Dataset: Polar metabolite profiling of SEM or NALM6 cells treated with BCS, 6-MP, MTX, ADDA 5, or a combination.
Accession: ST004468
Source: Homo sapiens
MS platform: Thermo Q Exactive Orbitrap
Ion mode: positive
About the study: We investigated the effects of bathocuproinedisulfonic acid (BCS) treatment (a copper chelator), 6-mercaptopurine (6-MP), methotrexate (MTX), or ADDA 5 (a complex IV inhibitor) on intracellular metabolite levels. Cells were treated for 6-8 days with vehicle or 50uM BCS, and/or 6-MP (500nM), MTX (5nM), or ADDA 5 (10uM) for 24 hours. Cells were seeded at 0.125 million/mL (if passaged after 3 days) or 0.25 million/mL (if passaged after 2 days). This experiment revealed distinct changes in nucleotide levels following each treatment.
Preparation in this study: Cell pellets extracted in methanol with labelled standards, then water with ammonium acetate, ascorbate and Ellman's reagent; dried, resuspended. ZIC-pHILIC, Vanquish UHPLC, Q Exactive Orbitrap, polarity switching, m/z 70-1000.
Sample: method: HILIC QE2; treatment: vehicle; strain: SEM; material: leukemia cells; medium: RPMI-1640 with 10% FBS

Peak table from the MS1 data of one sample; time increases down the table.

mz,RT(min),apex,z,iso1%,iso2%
180.066,6.15,2.8e5,-,-,-
245.113,6.15,2.8e5,-,-,-
272.124,6.15,2.6e5,-,-,-
125.023,6.15,1.9e5,-,-,-
317.134,6.15,1.8e5,-,-,-
143.034,6.15,1.7e5,-,-,-
204.100,6.15,1.5e5,-,-,-
173.045,6.15,1.0e5,-,-,-
163.112,6.15,9.7e4,-,-,-
211.169,6.15,9.1e4,-,-,-
183.077,6.18,9.0e5,-,-,-
138.055,6.18,5.9e5,-,-,-
198.104,6.18,3.5e5,-,-,-
146.060,6.18,2.7e5,-,-,-
292.113,6.18,2.4e5,-,-,-
155.034,6.18,1.7e5,-,-,-
144.081,6.18,1.7e5,-,-,-
195.123,6.18,1.6e5,-,-,-
296.123,6.18,1.4e5,-,-,-
116.071,6.18,1.3e5,-,-,-
331.113,6.20,6.1e5,-,-,-
155.090,6.20,2.2e5,-,-,-
202.082,6.20,2.0e5,-,-,-
159.092,6.20,1.6e5,-,-,-
433.331,6.20,1.4e5,-,-,-
289.092,6.20,1.3e5,-,-,-
126.092,6.20,1.3e5,-,-,-
117.102,6.20,1.2e5,-,-,-
132.081,6.20,1.1e5,-,-,-
194.085,6.20,1.0e5,-,-,-
270.315,6.20,9.5e4,-,-,-
176.092,6.23,4.5e5,-,-,-
156.029,6.23,3.1e5,-,-,-
137.035,6.23,2.6e5,-,-,-
459.975,6.23,1.2e5,-,-,-
375.103,6.23,1.1e5,-,-,-
281.140,6.23,9.5e4,-,-,-
215.131,6.25,1.8e5,-,-,-
134.118,6.25,1.7e5,-,-,-
219.057,6.25,1.7e5,-,-,-
154.061,6.25,1.4e5,-,-,-
298.103,6.25,1.3e5,-,-,-
172.108,6.25,1.2e5,-,-,-
224.055,6.25,1.2e5,-,-,-
157.079,6.25,1.0e5,-,-,-
290.240,6.25,1.0e5,-,-,-
217.082,6.27,1.3e6,-,-,-
104.053,6.27,1.2e6,-,-,-
83.060,6.27,7.9e5,-,-,-
79.021,6.27,6.4e5,-,-,-
140.044,6.27,5.3e5,-,-,-
516.038,6.27,5.3e5,-,-,-
199.071,6.27,3.7e5,-,-,-
107.065,6.27,3.6e5,-,-,-
210.061,6.27,3.1e5,-,-,-
118.065,6.27,2.3e5,-,-,-
155.075,6.27,2.2e5,-,-,-
203.095,6.27,1.8e5,-,-,-
240.050,6.27,1.6e5,-,-,-
108.060,6.27,1.4e5,-,-,-
270.060,6.27,1.2e5,-,-,-
205.082,6.27,1.1e5,-,-,-
221.092,6.27,9.3e4,-,-,-
137.045,6.30,5.4e5,-,-,-
157.072,6.30,2.3e5,-,-,-
111.059,6.30,1.2e5,-,-,-
320.108,6.30,1.2e5,-,-,-
172.133,6.30,1.1e5,-,-,-
362.127,6.30,1.1e5,-,-,-
131.082,6.32,9.8e5,-,-,-
72.044,6.32,9.2e5,-,-,-
283.092,6.32,3.2e5,-,-,-
556.032,6.32,2.5e5,-,-,-
103.039,6.32,1.0e5,-,-,-
136.062,6.35,3.1e5,-,-,-
246.097,6.35,2.4e5,-,-,-
102.051,6.35,2.1e5,-,-,-
227.183,6.35,1.5e5,-,-,-
172.116,6.35,1.1e5,-,-,-
264.107,6.37,3.1e5,-,-,-
120.069,6.37,2.5e5,-,-,-
391.134,6.37,2.1e5,-,-,-
230.102,6.37,1.3e5,-,-,-
237.087,6.37,1.3e5,-,-,-
439.127,6.37,1.1e5,-,-,-
163.112,6.37,1.1e5,-,-,-
344.097,6.37,1.0e5,-,-,-
143.082,6.40,1.2e6,-,-,-
138.076,6.40,6.2e5,-,-,-
273.108,6.40,3.0e5,-,-,-
103.052,6.40,1.6e5,-,-,-
156.078,6.40,9.4e4,-,-,-
74.060,6.42,4.5e5,-,-,-
130.159,6.42,2.5e5,-,-,-
167.045,6.42,1.9e5,-,-,-
131.034,6.42,1.9e5,-,-,-
838.911,6.42,1.6e5,-,-,-
120.061,6.42,1.3e5,-,-,-
122.070,6.42,1.2e5,-,-,-
317.097,6.44,8.0e5,1,14,-
